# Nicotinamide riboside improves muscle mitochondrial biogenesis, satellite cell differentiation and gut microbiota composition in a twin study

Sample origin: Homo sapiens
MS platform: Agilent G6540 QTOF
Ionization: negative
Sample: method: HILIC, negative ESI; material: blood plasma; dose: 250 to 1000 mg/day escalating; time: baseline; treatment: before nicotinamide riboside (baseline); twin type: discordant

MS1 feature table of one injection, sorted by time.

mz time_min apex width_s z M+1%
604.991 9.19 1.0e3 9 - -
342.987 9.21 1.3e3 17 - -
500.991 9.21 1.2e3 10 - -
426.988 9.21 1.1e3 22 - -
490.994 9.21 1.1e3 31 - -
570.994 9.21 1.0e3 20 - -
456.995 9.22 1.2e3 26 - -
444.991 9.22 1.0e3 21 - -
308.998 9.23 1.2e3 28 - -
694.998 9.23 1.0e3 3 - -
473.002 9.24 1.2e3 7 - -
488.994 9.24 1.1e3 24 - -
492.997 9.24 1.0e3 24 - -
394.993 9.25 1.1e3 23 - -
432.991 9.25 1.0e3 8 - -
356.990 9.26 1.4e3 9 - -
422.999 9.26 1.1e3 31 - -
438.992 9.27 1.1e3 22 - -
296.996 9.27 1.1e3 37 - -
314.990 9.28 1.2e3 10 - -
412.994 9.28 1.1e3 18 - -
440.997 9.29 1.3e3 15 - -
274.992 9.29 1.1e3 20 - -
606.996 9.29 1.1e3 16 - -
550.997 9.29 1.0e3 25 - -
366.991 9.29 1.0e3 15 - -
538.993 9.30 1.0e3 9 - -
376.989 9.31 1.2e3 69 - -
522.997 9.31 1.1e3 39 - -
294.984 9.31 1.1e3 20 - -
564.998 9.31 1.0e3 6 - -
594.997 9.31 1.0e3 37 - -
406.994 9.32 1.2e3 39 - -
291.001 9.33 1.1e3 5 - -
428.995 9.33 1.1e3 37 - -
452.995 9.34 1.3e3 34 - -
473.001 9.34 1.2e3 10 - -
386.991 9.34 1.2e3 33 - -
352.993 9.34 1.1e3 36 - -
540.993 9.34 1.0e3 9 - -
356.995 9.35 1.4e3 30 - -
314.986 9.35 1.2e3 2 - -
306.998 9.35 1.1e3 13 - -
579.000 9.35 1.1e3 13 - -
520.994 9.35 1.0e3 48 - -
437.000 9.36 1.1e3 2 - -
560.997 9.36 1.0e3 18 - -
482.996 9.37 1.2e3 7 - -
648.999 9.37 1.0e3 72 - -
599.000 9.38 1.1e3 14 - -
499.001 9.38 1.1e3 13 - -
372.997 9.40 1.3e3 23 - -
382.995 9.41 1.3e3 29 - -
654.995 9.42 1.0e3 9 - -
450.992 9.43 1.1e3 26 - -
554.997 9.44 1.2e3 37 - -
518.994 9.44 1.1e3 43 - -
394.989 9.44 1.1e3 19 - -
341.000 9.45 1.2e3 16 - -
334.989 9.45 1.2e3 12 - -
404.996 9.45 1.1e3 20 - -
548.998 9.46 1.1e3 34 - -
610.995 9.47 1.0e3 18 - -
454.994 9.48 1.2e3 31 - -
440.995 9.49 1.4e3 16 - -
388.996 9.49 1.2e3 10 - -
663.002 9.49 1.0e3 83 1 37
500.994 9.50 1.0e3 17 - -
390.999 9.51 1.4e3 17 - -
244.990 9.51 1.1e3 2 - -
358.994 9.52 1.6e3 58 - -
468.993 9.52 1.2e3 16 - -
428.995 9.52 1.1e3 26 - -
580.998 9.52 1.1e3 11 - -
570.997 9.53 1.0e3 21 - -
336.988 9.54 1.2e3 9 - -
162.983 9.55 1.7e3 62 - -
324.995 9.55 1.1e3 5 - -
400.995 9.56 1.1e3 20 - -
502.998 9.58 1.1e3 33 - -
592.999 9.58 1.0e3 26 - -
384.993 9.58 1.0e3 23 - -
480.996 9.58 1.0e3 29 - -
504.998 9.59 1.3e3 38 - -
620.992 9.60 1.1e3 7 - -
582.995 9.60 1.0e3 20 - -
308.998 9.61 1.4e3 35 - -
418.993 9.61 1.3e3 9 - -
314.989 9.61 1.2e3 24 - -
388.994 9.61 1.0e3 35 - -
244.986 9.62 1.3e3 21 - -
600.995 9.63 1.1e3 18 - -
378.998 9.63 1.1e3 13 - -
410.998 9.64 1.1e3 12 - -
420.992 9.64 1.0e3 9 - -
262.993 9.64 1.0e3 50 - -
432.996 9.66 1.2e3 32 - -
300.993 9.66 1.1e3 19 - -
438.998 9.66 1.1e3 21 - -
402.995 9.67 1.1e3 56 - -
697.002 9.67 1.0e3 13 - -
368.987 9.67 1.0e3 6 - -
318.989 9.68 1.3e3 16 - -
755.000 9.68 1.0e3 7 - -
376.989 9.69 1.3e3 39 - -
584.997 9.69 1.1e3 53 - -
546.997 9.71 1.2e3 29 - -
568.999 9.71 1.0e3 12 - -
318.987 9.71 1.0e3 9 - -
440.990 9.72 1.1e3 4 - -
340.998 9.72 1.0e3 17 - -
274.995 9.72 1.0e3 3 - -
490.994 9.73 1.3e3 33 - -
350.992 9.74 1.3e3 21 - -
660.999 9.74 1.1e3 29 - -
370.997 9.74 1.0e3 12 - -
322.992 9.77 1.2e3 18 - -
296.996 9.77 1.1e3 12 - -
256.986 9.78 1.3e3 4 - -
294.985 9.78 1.2e3 8 - -
416.995 9.78 1.1e3 20 - -
348.994 9.79 1.0e3 23 - -
356.995 9.80 1.4e3 13 - -
344.989 9.80 1.3e3 50 - -
336.995 9.80 1.0e3 4 - -
274.990 9.81 1.2e3 5 - -
488.994 9.81 1.1e3 39 - -
302.989 9.82 1.1e3 12 - -
587.000 9.82 1.1e3 56 - -
336.991 9.82 1.1e3 14 - -
677.002 9.82 1.1e3 24 - -
544.991 9.82 1.1e3 7 - -
556.997 9.83 1.3e3 8 - -
500.993 9.83 1.2e3 11 - -
380.992 9.83 1.1e3 21 - -
687.001 9.83 1.1e3 26 - -
574.998 9.83 1.0e3 5 - -
420.997 9.85 1.1e3 9 - -
622.999 9.85 1.0e3 37 - -
368.990 9.86 1.2e3 51 - -
226.991 9.86 1.2e3 21 - -
558.993 9.86 1.1e3 17 - -
484.994 9.86 1.1e3 52 - -
314.989 9.87 1.2e3 13 - -
472.995 9.87 1.2e3 57 - -
566.999 9.87 1.2e3 24 - -
564.991 9.87 1.1e3 7 - -
382.997 9.87 1.1e3 15 - -
372.994 9.88 1.3e3 27 - -
438.997 9.88 1.2e3 6 - -
339.001 9.88 1.1e3 2 - -
434.992 9.88 1.0e3 14 - -
440.994 9.89 1.4e3 34 - -
516.995 9.89 1.2e3 23 - -
604.995 9.89 1.0e3 41 - -
613.000 9.90 1.1e3 12 - -
256.986 9.91 1.1e3 4 - -
579.001 9.91 1.0e3 27 - -
432.992 9.91 1.0e3 6 - -
583.000 9.92 1.2e3 35 - -
616.999 9.92 1.0e3 46 - -
318.986 9.93 1.2e3 7 - -
456.994 9.93 1.1e3 10 - -
474.992 9.93 1.1e3 20 - -
505.001 9.93 1.1e3 6 - -
424.990 9.94 1.2e3 13 - -
422.996 9.94 1.2e3 57 - -
484.998 9.94 1.0e3 6 - -
406.992 9.96 1.3e3 28 - -
321.000 9.96 1.2e3 14 - -
436.996 9.96 1.1e3 38 - -
568.996 9.96 1.0e3 16 - -
341.004 9.97 1.4e3 6 - -
250.995 9.97 1.0e3 21 - -
516.995 9.97 1.0e3 27 - -
399.003 9.98 1.1e3 14 - -
468.994 9.99 1.2e3 26 - -
356.994 10.00 1.4e3 23 - -
390.997 10.00 1.4e3 61 - -
455.001 10.00 1.1e3 7 - -
418.993 10.00 1.1e3 28 - -
394.992 10.01 1.5e3 9 - -
438.993 10.02 1.1e3 10 - -
466.994 10.03 1.1e3 14 - -
500.994 10.03 1.0e3 47 - -
462.997 10.03 1.0e3 5 - -
432.995 10.04 1.2e3 46 - -
520.995 10.04 1.1e3 5 - -
426.994 10.04 1.1e3 12 - -
438.998 10.04 1.1e3 26 - -
340.997 10.05 1.2e3 17 - -
350.993 10.05 1.2e3 12 - -
587.004 10.06 1.1e3 9 - -
334.993 10.07 1.2e3 42 - -
404.994 10.07 1.2e3 15 - -
548.998 10.07 1.1e3 26 - -
430.994 10.08 1.0e3 42 - -
336.994 10.09 1.3e3 12 - -
590.994 10.10 1.1e3 10 - -
322.994 10.11 1.2e3 8 - -
487.001 10.11 1.1e3 12 - -
540.996 10.12 1.0e3 39 - -
584.999 10.14 1.1e3 20 - -
230.987 10.15 1.1e3 31 - -
596.997 10.15 1.0e3 20 - -
542.993 10.15 1.0e3 32 - -
508.992 10.16 1.1e3 42 - -
226.995 10.17 1.2e3 4 - -
534.993 10.17 1.1e3 33 - -
600.998 10.17 1.0e3 46 - -
464.996 10.17 1.0e3 40 - -
302.989 10.18 1.1e3 13 - -
650.997 10.18 1.0e3 48 - -
482.996 10.19 1.2e3 36 - -
450.992 10.19 1.1e3 31 - -
474.991 10.19 1.1e3 19 - -
300.991 10.19 1.1e3 6 - -
504.999 10.21 1.1e3 11 - -
522.995 10.21 1.1e3 12 - -
455.001 10.21 1.0e3 10 - -
486.993 10.22 1.0e3 3 - -
492.994 10.22 1.0e3 17 - -
362.991 10.22 1.0e3 9 - -
402.996 10.23 1.0e3 10 - -
672.998 10.24 1.1e3 7 - -
450.997 10.24 1.1e3 6 - -
296.995 10.27 1.1e3 28 - -
259.000 10.27 1.0e3 23 - -
486.999 10.28 1.1e3 15 - -
388.994 10.28 1.0e3 15 - -
416.993 10.30 1.1e3 12 - -
526.999 10.30 1.0e3 9 - -
324.992 10.31 1.4e3 60 - -
280.986 10.31 1.1e3 13 - -
473.000 10.32 1.0e3 3 - -
480.996 10.36 1.0e3 26 - -
460.993 10.36 1.0e3 18 - -
306.995 10.37 1.1e3 18 - -
566.998 10.38 1.0e3 9 - -
522.991 10.39 1.2e3 5 - -
450.989 10.39 1.1e3 6 - -
346.992 10.39 1.1e3 6 - -
280.985 10.39 1.1e3 12 - -
436.993 10.40 1.3e3 9 - -
502.998 10.40 1.2e3 12 - -
294.985 10.41 1.5e3 40 - -
386.991 10.41 1.1e3 32 - -
420.996 10.41 1.1e3 32 - -
128.975 10.41 1.0e3 26 - -
482.998 10.42 1.3e3 10 - -
180.987 10.42 1.3e3 10 - -
554.996 10.42 1.1e3 20 - -
440.997 10.42 1.0e3 5 - -
682.998 10.42 1.0e3 39 - -
499.000 10.42 1.0e3 9 - -
701.007 10.42 1.0e3 4 - -
322.995 10.43 1.1e3 11 - -
344.986 10.44 1.3e3 24 - -
226.995 10.44 1.0e3 4 - -
478.994 10.44 1.0e3 49 - -
548.997 10.45 1.2e3 26 - -
458.991 10.45 1.1e3 34 - -
663.001 10.45 1.0e3 32 - -
350.992 10.46 1.3e3 38 - -
354.992 10.46 1.1e3 33 - -
360.990 10.47 1.2e3 9 - -
410.992 10.47 1.1e3 20 - -
412.988 10.48 1.1e3 10 - -
226.991 10.49 1.3e3 17 - -
406.995 10.49 1.2e3 24 - -
206.974 10.49 1.1e3 14 - -
400.993 10.49 1.1e3 7 - -
180.973 10.51 1.3e3 2 - -
416.996 10.51 1.2e3 7 - -
256.991 10.51 1.1e3 17 - -
434.995 10.51 1.1e3 6 - -
472.995 10.52 1.2e3 32 - -
490.990 10.52 1.0e3 4 - -
651.008 10.52 1.0e3 12 - -
406.991 10.53 1.1e3 13 - -
304.995 10.53 1.0e3 7 - -
326.989 10.54 1.5e3 6 - -
402.997 10.54 1.3e3 35 - -
154.974 10.55 1.4e3 10 - -
450.990 10.55 1.4e3 12 - -
318.986 10.55 1.4e3 32 - -
494.987 10.55 1.1e3 20 - -
226.996 10.55 1.1e3 8 - -
418.993 10.56 1.3e3 18 - -
604.994 10.56 1.1e3 12 - -
356.989 10.57 1.2e3 10 - -
625.001 10.57 1.0e3 7 - -
386.995 10.58 1.2e3 9 - -
340.996 10.58 1.0e3 18 - -
262.995 10.58 1.0e3 15 - -
516.995 10.59 1.1e3 6 - -
839.004 10.59 1.1e3 4 - -
400.997 10.59 1.1e3 4 - -
336.991 10.60 1.3e3 20 - -
504.998 10.61 1.1e3 20 - -
518.995 10.61 1.1e3 35 - -
398.996 10.61 1.0e3 20 - -
352.993 10.62 1.2e3 14 - -
230.988 10.62 1.0e3 12 - -
394.985 10.63 1.4e3 19 - -
426.985 10.63 1.2e3 5 - -
532.999 10.63 1.1e3 5 - -
180.976 10.64 1.4e3 10 - -
180.987 10.64 1.3e3 9 - -
384.994 10.65 1.1e3 33 - -
306.999 10.66 1.3e3 9 - -
430.994 10.66 1.1e3 17 - -
392.990 10.66 1.0e3 6 - -
324.996 10.67 1.0e3 12 - -
302.991 10.68 1.0e3 19 - -
268.987 10.69 1.3e3 43 - -
546.992 10.69 1.0e3 16 - -
342.990 10.73 1.1e3 13 - -
370.997 10.73 1.0e3 33 - -
274.990 10.76 1.0e3 20 - -
247.001 10.77 1.1e3 10 - -
520.989 10.77 1.1e3 11 - -
250.995 10.77 1.0e3 7 - -
376.990 10.78 1.2e3 34 - -
406.991 10.78 1.1e3 6 - -
306.997 10.79 1.4e3 9 - -
334.989 10.79 1.0e3 9 - -
374.991 10.80 1.5e3 32 - -
512.991 10.80 1.1e3 4 - -
524.997 10.81 1.2e3 11 - -
430.989 10.81 1.1e3 11 - -
390.995 10.82 1.6e3 18 - -
676.999 10.82 1.0e3 15 - -
376.987 10.83 1.7e3 2 - -
550.994 10.83 1.2e3 12 - -
362.992 10.83 1.1e3 12 - -
689.004 10.83 1.0e3 7 - -
515.000 10.84 1.3e3 12 - -
340.995 10.84 1.2e3 12 - -
595.000 10.84 1.1e3 15 - -
635.005 10.84 1.0e3 4 - -
444.991 10.85 1.1e3 5 - -
258.997 10.86 1.1e3 2 - -
582.997 10.87 1.2e3 13 - -
284.996 10.87 1.1e3 6 - -
644.999 10.87 1.1e3 13 - -
636.993 10.87 1.0e3 4 - -
344.982 10.88 1.5e3 3 - -
482.996 10.88 1.3e3 19 - -
330.991 10.88 1.2e3 18 - -
332.998 10.88 1.2e3 35 - -
320.997 10.88 1.1e3 9 - -
620.992 10.88 1.1e3 10 - -
304.995 10.88 1.1e3 7 - -
378.993 10.88 1.0e3 10 - -
598.997 10.89 1.4e3 14 - -
626.994 10.89 1.2e3 4 - -
702.997 10.89 1.1e3 10 - -
272.994 10.89 1.0e3 8 - -
696.993 10.90 1.2e3 12 - -
236.979 10.90 1.0e3 10 - -
757.002 10.90 1.0e3 16 - -
372.996 10.91 1.6e3 13 - -
418.988 10.91 1.3e3 4 - -
496.991 10.91 1.3e3 18 - -
603.001 10.91 1.2e3 7 - -
566.994 10.92 1.4e3 17 - -
781.000 10.92 1.3e3 20 - -
682.996 10.92 1.2e3 8 - -
679.004 10.92 1.1e3 10 - -
707.001 10.93 1.2e3 13 - -
673.002 10.93 1.2e3 8 - -
336.988 10.93 1.1e3 6 - -
452.991 10.93 1.1e3 6 - -
574.999 10.94 1.3e3 6 - -
877.008 10.94 1.3e3 17 - -
298.992 10.94 1.2e3 6 - -
610.991 10.94 1.2e3 10 - -
434.991 10.95 1.5e3 7 - -
378.998 10.95 1.5e3 7 - -
402.989 10.95 1.2e3 5 - -
246.995 10.95 1.1e3 6 - -
478.995 10.96 1.6e3 15 - -
496.996 10.96 1.4e3 16 - -
701.003 10.96 1.3e3 17 1 40
654.992 10.96 1.2e3 9 - -
691.005 10.96 1.1e3 7 - -
528.991 10.96 1.1e3 4 - -
360.992 10.97 1.4e3 13 - -
688.996 10.97 1.3e3 14 - -
384.995 10.97 1.3e3 10 - -
529.000 10.97 1.2e3 6 - -
629.006 10.97 1.2e3 7 - -
288.997 10.97 1.0e3 10 - -
390.994 10.98 1.6e3 7 - -
636.999 10.98 1.2e3 8 - -
863.003 10.98 1.1e3 17 - -
671.004 10.98 1.0e3 5 - -
498.996 10.99 1.4e3 24 - -
474.998 10.99 1.4e3 5 - -
